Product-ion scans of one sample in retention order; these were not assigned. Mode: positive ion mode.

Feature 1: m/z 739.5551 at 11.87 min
strong (>30%): 739.561 684.517 682.504 632.418 630.399 575.427 572.391 308.151 262.140 226.953
medium (5-30%): 737.499 727.514 685.495 683.487 631.398 627.443 582.234 576.432 574.351 570.380 498.904 489.313 460.262 458.257 456.285 431.919 400.257 381.239 362.928 306.132 290.137 288.120 244.137 218.147 216.137 158.962

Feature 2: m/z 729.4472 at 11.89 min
strong (>30%): 686.435 685.437 662.470 661.464
medium (5-30%): 727.509 727.449 688.458 687.440 673.465 663.470 658.502 616.390 602.440 601.451 550.339 549.341 516.386 489.319 488.317 477.315 430.908 409.332 325.091 293.166 226.080 225.074 207.063
weak (<5%): 659.494 551.344 534.318 391.282 353.930 313.230 294.135 226.949 179.073

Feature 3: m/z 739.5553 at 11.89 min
strong (>30%): 739.558 684.521 632.413 630.399 576.429 575.428 572.389 308.149
medium (5-30%): 737.557 683.503 682.501 631.398 628.423 577.406 571.372 570.379 520.300 519.189 515.308 490.739 460.269 430.919 400.239 360.056 309.155 306.135 302.219 290.140 288.120 280.158 262.146 260.135 244.133 226.949 216.107 189.130

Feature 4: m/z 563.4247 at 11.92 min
strong (>30%): 563.428 226.951
medium (5-30%): 561.412 560.396 520.584 510.558 431.918 430.915 362.925 294.939 283.320 158.964
weak (<5%): 561.860 561.808 561.617 561.077 560.520 560.455 548.589 498.906 495.241 493.398 466.539 463.218 449.285 447.753 337.836 337.167 306.140 289.901 284.286 282.322 268.303 156.997 105.139 90.980

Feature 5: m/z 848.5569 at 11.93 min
strong (>30%): 846.576 845.587 844.581
medium (5-30%): 848.553 844.673 789.548 788.547 787.591 785.573 784.569 763.610 732.452 727.489 558.788 417.277 377.176 366.175 362.927 348.164 347.161 346.161 328.165 320.168 310.143 309.137 305.103 301.161 299.060 291.122 282.144 277.112 226.955 217.133 184.130 160.109 145.065

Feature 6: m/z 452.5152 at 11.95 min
strong (>30%): 452.511
medium (5-30%): 381.296 360.038 354.369 254.753 226.945 109.930

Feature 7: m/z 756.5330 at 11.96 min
strong (>30%): 756.538
medium (5-30%): 696.518 645.418 644.410 585.394 584.389 472.267 321.153 320.149 302.139 274.144 256.131
weak (<5%): 754.607 753.568 698.523 697.520 646.428 586.396 532.294 515.370 473.269 472.194 454.259 322.152 318.176 317.170 303.143 293.158 292.152 284.129 257.135 246.148 229.126 228.136 226.953 122.095

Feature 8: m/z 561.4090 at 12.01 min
strong (>30%): 561.409
medium (5-30%): 559.510 559.377 558.557 558.496 556.938 548.973 544.589 532.604 504.297 494.377 484.004 466.559 451.293 450.286 449.280 444.879 428.947 428.906 422.962 406.411 379.691 374.312 338.149 337.163 310.830 301.183 280.992 228.942 226.948 225.036 207.026 175.958 146.115 135.001 132.983

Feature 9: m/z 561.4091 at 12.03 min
strong (>30%): 561.410 559.514
medium (5-30%): 559.378 558.549 520.584 515.908 513.456 495.168 485.832 449.283 388.306 362.937 342.361 337.156 326.869 321.160 283.970 233.148 226.028 225.037 187.052 121.064
weak (<5%): 559.088 451.286 450.286 447.836 389.894 338.159 272.307 252.879 234.219 226.947 207.026 184.889 146.115

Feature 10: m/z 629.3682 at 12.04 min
strong (>30%): 629.370
medium (5-30%): 627.424 625.598 583.629 561.401 547.436 531.524 530.590 530.524 517.369 515.411 488.860 466.516 449.292 430.916 419.784 354.857 352.828 343.359 341.360 338.164 310.978 307.157 292.954 229.950 226.951 219.927 218.923 162.939 158.961 151.073 75.919
weak (<5%): 626.391 362.930

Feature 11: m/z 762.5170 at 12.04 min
strong (>30%): 762.524 759.544 758.539
medium (5-30%): 760.865 760.817 760.628 760.550 753.560 702.507 701.498 698.519 647.422 646.421 589.377 586.393 585.388 558.288 529.355 498.900 439.936 325.124 323.154 320.153 302.134 265.105 256.127 226.955 219.105 218.916 216.918 211.138 187.074 185.094 158.961 155.087 147.052

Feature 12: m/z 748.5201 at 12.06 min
strong (>30%): 748.525 251.089
medium (5-30%): 746.834 745.536 744.538 711.367 710.378 709.374 689.507 688.506 687.479 666.527 628.459 627.464 577.378 576.379 573.392 554.401 465.278 463.220 446.311 442.290 424.256 320.147 312.217 269.102 262.144 252.095 233.079 228.085 226.951 223.098 211.055 205.081 182.078 146.115

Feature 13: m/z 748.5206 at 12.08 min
strong (>30%): 748.522 688.503 251.091
medium (5-30%): 746.842 746.624 746.535 745.539 744.534 711.383 710.375 709.373 689.507 687.478 666.523 635.371 576.378 575.351 554.394 532.398 506.251 494.558 464.263 463.227 404.215 403.203 362.922 340.204 269.102 267.200 252.094 246.094 233.079 228.089 226.950 205.084 182.079

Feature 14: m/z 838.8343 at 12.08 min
strong (>30%): 702.867 566.889 430.912 346.163 226.949
medium (5-30%): 813.916 784.596 783.574 782.552 762.609 761.598 731.465 671.442 670.428 649.477 634.867 610.412 600.972 567.889 498.900 454.297 362.923 347.159 328.154 326.967 319.171 318.168 300.155 294.941 291.186 282.151 277.102 269.136 228.966 158.962 157.990

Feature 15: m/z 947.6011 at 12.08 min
strong (>30%): 947.603 944.645 226.951
medium (5-30%): 945.642 945.097 889.600 888.583 884.617 831.526 827.563 818.516 814.949 777.466 729.598 610.888 604.314 566.884 498.903 476.272 451.183 438.498 417.291 391.260 377.125 362.919 359.106 352.905 337.123 335.104 333.139 310.138 305.126 293.039 282.308 251.093 217.037

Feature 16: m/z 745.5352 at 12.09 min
strong (>30%): 745.531 743.526 742.519 709.372 688.500 687.479 269.105 251.089 226.950
medium (5-30%): 689.506 685.512 684.512 682.473 636.409 632.412 630.395 627.474 577.379 576.357 575.354 571.375 554.394 463.223 460.271 459.258 458.248 432.287 362.922 311.110 268.966 223.096 205.085 182.078 158.961 141.073 119.060

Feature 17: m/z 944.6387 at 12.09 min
strong (>30%): 944.633 942.642 941.629 888.587 226.953
medium (5-30%): 942.710 889.582 887.584 884.624 881.606 833.513 832.521 634.875 556.834 556.797 533.149 498.894 494.566 452.209 434.168 421.259 415.192 377.114 349.217 349.134 347.034 341.102 337.131 333.168 327.108 305.161 275.134 198.143 175.955 174.939 158.961

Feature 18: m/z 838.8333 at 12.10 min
strong (>30%): 566.887 346.163 226.950
medium (5-30%): 837.128 834.512 784.584 783.578 782.547 770.859 762.585 761.605 722.523 703.849 702.857 671.456 649.474 636.876 635.867 634.883 558.297 498.907 430.909 417.270 364.173 362.925 347.167 328.154 318.176 306.125 300.160 282.175 279.154 227.954 164.878 158.963 98.119

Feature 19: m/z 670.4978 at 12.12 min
strong (>30%): 670.500
medium (5-30%): 559.380 558.375 446.251 362.925 294.937 226.952 177.090
weak (<5%): 668.614 630.378 629.368 605.413 584.885 566.891 560.379 559.234 511.578 498.899 497.385 447.252 430.907 428.248 425.328 368.146 363.936 337.235 335.129 316.117 311.289 283.267 265.955 204.175 179.071 163.120 158.962 136.120

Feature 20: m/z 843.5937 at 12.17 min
strong (>30%): 843.598 575.430 226.952
medium (5-30%): 841.670 839.546 838.857 787.553 784.563 783.578 782.551 771.437 761.619 731.482 730.458 585.437 576.439 566.890 498.903 431.917 417.273 346.166 333.158 329.159 328.151 318.171 312.155 300.156 294.938 291.152 282.149 277.148 254.153 234.103 227.949 194.132 180.972

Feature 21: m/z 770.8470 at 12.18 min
strong (>30%): 498.903 226.949
medium (5-30%): 768.516 767.553 702.860 691.957 689.572 635.884 634.872 633.386 566.891 531.347 499.909 488.895 478.312 477.316 437.131 430.914 430.701 421.307 421.265 364.931 362.928 352.892 334.165 294.940 270.975 263.124 245.974 227.944 215.131 158.965 59.087
weak (<5%): 635.196 301.163 108.083

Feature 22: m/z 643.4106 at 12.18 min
strong (>30%): 576.431 575.427
medium (5-30%): 577.432 464.304 463.301 351.179
weak (<5%): 177.091

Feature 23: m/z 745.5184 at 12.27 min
strong (>30%): 745.519
medium (5-30%): 743.516 742.542 741.800 709.363 684.523 681.645 666.531 663.482 647.417 637.389 635.418 633.395 632.408 573.375 567.974 518.266 466.537 461.242 444.279 336.939 310.136 309.142 264.132 252.104 251.096 235.130 233.072 218.121 215.072 205.083

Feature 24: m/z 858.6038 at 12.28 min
strong (>30%): 858.601 856.599 855.828 801.551 689.417 351.106 333.097 293.168 291.084 259.104
medium (5-30%): 855.601 802.541 745.464 639.389 559.280 496.293 462.368 445.250 440.249 400.216 391.282 391.229 389.180 363.183 352.192 347.220 343.167 309.097 305.166 293.101 275.092 270.081 269.085 201.090 195.070 158.963

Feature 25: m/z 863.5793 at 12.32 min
strong (>30%): 863.581 861.566 351.109 311.110
medium (5-30%): 804.548 803.543 801.605 801.543 691.442 435.239 417.224 408.163 407.165 352.112 337.177 333.093 321.168 309.085 308.131 306.096 293.102 275.090 273.077 273.010 265.105 247.095 245.082 234.072 219.098 207.135 205.088 203.102 201.097 193.897 145.104 131.087

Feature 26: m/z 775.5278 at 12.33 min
strong (>30%): 775.532
medium (5-30%): 773.069 772.561 721.484 718.514 666.434 664.401 663.412 656.478 648.132 575.415 552.271 551.279 521.406 518.393 505.268 495.541 490.243 488.306 466.508 450.248 439.152 432.239 372.205 283.075 279.124 267.078 265.064 256.146 248.069 238.081 231.152 227.953 221.081 210.081 158.960

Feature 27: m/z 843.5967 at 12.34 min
strong (>30%): 843.601
medium (5-30%): 841.702 784.569 783.707 783.579 776.545 775.528 761.584 730.433 730.268 729.332 672.438 671.461 650.477 649.473 618.825 573.066 563.221 498.341 435.287 417.171 379.284 348.193 346.157 324.167 303.159 300.164 293.097 272.174 271.185 232.895 219.171 187.025 159.081 149.060 107.049

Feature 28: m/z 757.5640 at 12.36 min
strong (>30%): 757.567
medium (5-30%): 696.513 646.449 645.448 515.380 431.254 320.149 320.122
weak (<5%): 693.492 682.909 644.405 627.415 585.391 561.383 545.378 534.337 533.315 516.379 501.388 474.273 444.305 433.235 432.238 405.265 389.782 371.806 361.146 321.107 319.131 307.213 302.132 293.152 274.142 230.146 216.104 165.052

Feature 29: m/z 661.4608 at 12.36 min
strong (>30%): 661.460 225.074
medium (5-30%): 659.498 658.714 658.657 658.498 603.427 602.440 601.439 550.336 548.359 547.369 546.370 538.606 536.566 520.566 490.342 489.315 457.737 437.289 437.209 430.912 405.209 403.288 383.147 377.189 362.937 331.841 294.178 207.068 180.082 161.056 145.068 135.075 133.056 108.075

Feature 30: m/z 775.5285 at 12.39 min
strong (>30%): 775.534
medium (5-30%): 719.479 664.410 663.407
weak (<5%): 773.556 772.850 768.622 727.388 720.469 718.500 717.521 715.519 666.421 665.416 643.930 627.237 607.353 551.294 536.471 536.429 534.277 521.407 503.392 479.224 477.203 463.298 335.225 330.227 267.088 265.071 256.080 244.170 239.093 201.124 159.086 158.963

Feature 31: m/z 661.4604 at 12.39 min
strong (>30%): 661.462
medium (5-30%): 659.599 659.515 658.608 658.499 658.458 631.511 549.334 546.362 546.000 490.324 489.318 488.377 456.832 451.496 439.205 438.207 434.252 422.874 417.225 377.257 371.166 323.130 291.200 282.318 265.070 243.086 225.075 224.177 208.087 207.065 197.078 189.057 161.058 158.966 149.065

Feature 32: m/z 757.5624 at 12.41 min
strong (>30%): 757.564 431.250
medium (5-30%): 755.742 712.364 698.510 697.537 697.472 696.589 696.520 649.385 646.442 645.442 584.393 562.388 543.378 533.326 515.386 473.267 472.265 433.246 425.842 410.225 403.233 375.234 320.151 320.118 284.293 275.126 274.145 267.094 258.170 256.134 247.152 230.149 228.146 226.945

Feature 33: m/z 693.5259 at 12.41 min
strong (>30%): 693.526
medium (5-30%): 691.799 691.555 691.462 690.703 690.457 679.663 671.825 625.563 558.556 556.865 538.566 534.582 480.536 474.239 422.879 411.269 357.043 353.221 351.380 347.191 311.296 310.263 253.155 227.957 226.952 218.928 216.922 208.165 188.905
weak (<5%): 690.799 651.482

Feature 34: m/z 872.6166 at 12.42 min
strong (>30%): 872.623
medium (5-30%): 870.601 815.570 812.596 801.876 761.481 759.471 756.958 740.983 703.438 700.480 592.477 567.369 532.326 463.098 437.232 430.905 421.839 420.204 363.146 362.173 323.107 319.117 308.135 300.159 297.125 290.172 288.164 287.105 249.108 228.783 226.953 211.093 169.045 146.125 144.008

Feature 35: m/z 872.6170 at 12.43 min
strong (>30%): 872.626 870.611
medium (5-30%): 868.707 816.588 814.603 813.601 811.570 811.395 763.462 761.524 760.517 760.482 759.493 756.585 680.982 670.500 636.883 623.538 489.332 430.895 420.196 393.213 379.182 362.159 361.151 345.199 324.116 323.109 287.118 268.149 226.952 191.069 189.097 179.098 177.082 146.110

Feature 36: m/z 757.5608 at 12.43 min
strong (>30%): 757.566 644.409
medium (5-30%): 755.804 697.500 696.497 685.440 659.972 646.445 645.445 645.334 584.399 582.381 556.863 545.311 533.312 532.278 515.386 502.334 501.314 495.679 494.811 489.305 472.273 432.249 431.248 420.160 404.257 403.260 388.448 383.147 376.244 320.138 293.998 275.142 256.135 229.124

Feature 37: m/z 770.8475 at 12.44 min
strong (>30%): 663.403 566.886 498.907 430.915 226.952 158.964
medium (5-30%): 720.469 719.454 715.515 702.867 701.461 685.508 664.411 634.869 587.362 572.443 567.364 551.285 533.244 499.908 469.225 431.911 429.282 421.131 395.177 394.761 362.923 338.194 335.217 307.084 279.088 265.076 263.093 219.065 177.048 119.976

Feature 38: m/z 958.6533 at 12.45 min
strong (>30%): 958.660 349.127
medium (5-30%): 956.634 955.614 954.701 903.651 902.590 901.595 900.660 898.636 846.543 838.629 787.499 786.496 729.294 620.285 452.951 407.185 406.184 388.172 387.171 370.158 367.138 360.186 358.157 350.136 342.173 332.128 331.117 321.129 313.105 303.123 300.155 285.106
weak (<5%): 704.437 239.783

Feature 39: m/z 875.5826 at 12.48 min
strong (>30%): 875.586 873.629 872.624 323.112
medium (5-30%): 871.605 818.582 816.578 815.561 813.600 812.595 760.500 759.484 704.425 703.434 698.250 634.430 588.364 573.439 445.254 430.909 379.181 362.930 318.172 306.105 305.101 299.162 287.091 268.126 259.098 250.115 241.087 226.954 200.951 146.114 123.090 118.137

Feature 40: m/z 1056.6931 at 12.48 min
strong (>30%): 1056.699
medium (5-30%): 1054.731 998.691 997.710 996.676 975.737 944.543 926.630 919.815 892.716 888.766 886.620 770.842 641.851 634.873 536.572 524.603 500.267 472.906 463.224 462.241 444.206 430.910 426.162 408.187 383.190 380.185 379.902 370.220 355.210 350.157 335.167 294.941 257.138 238.113 226.954

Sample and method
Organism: Cyanobacteria
Instrument: maXis
Preparation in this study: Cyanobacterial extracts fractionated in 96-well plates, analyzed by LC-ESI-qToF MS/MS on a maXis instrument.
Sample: method: LC-ESI-qToF MS/MS, maXis
Title: Cyanobacteria
Repository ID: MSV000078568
